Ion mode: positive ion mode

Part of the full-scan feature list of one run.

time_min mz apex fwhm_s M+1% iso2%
5.23 796.238 3.2e1 3 - -
5.25 862.120 4.7e1 5 - -
5.25 857.118 3.4e1 3 - -
5.25 550.205 2.7e1 10 - -
5.26 843.091 3.0e1 4 - -
5.29 1017.166 3.2e1 3 - -
5.29 590.040 2.7e1 4 - -
5.29 1041.092 4.4e1 2 - -
5.29 633.038 3.0e1 3 - -
5.29 1242.271 2.4e1 4 - -
5.29 1533.144 2.2e1 3 - -
5.29 713.181 2.0e1 3 - -
5.30 522.210 5.3e1 6 - -
5.30 355.069 1.9e1 3 - -
5.30 565.125 1.8e1 6 - -
5.31 588.044 7.3e1 4 - -
5.31 955.167 7.1e1 3 - -
5.31 1009.123 5.4e1 2 51 -
5.31 523.207 2.0e1 5 - -
5.31 515.092 1.7e1 5 - -
5.34 507.083 6.2e1 3 - -
5.34 799.119 4.1e1 2 - -
5.35 191.142 7.9e1 4 - -
5.35 133.104 7.6e1 3 - -
5.35 351.058 4.8e1 4 - -
5.35 801.155 2.6e1 7 - -
5.36 158.005 3.4e1 14 - -
5.38 223.128 2.6e1 2 - -
5.38 111.989 1.8e1 3 - -
5.38 130.014 1.4e1 4 - -
5.40 113.971 4.6e1 5 - -
5.40 479.093 1.9e1 2 - -
5.40 169.977 1.8e1 6 - -
5.40 102.019 1.6e1 13 - -
5.41 141.962 3.7e1 29 - -
5.41 449.081 2.6e1 5 - -
5.44 775.150 4.7e1 3 - -
5.44 149.025 1.5e1 4 - -
5.45 112.020 2.5e1 9 - -
5.45 771.169 4.4e1 8 - -
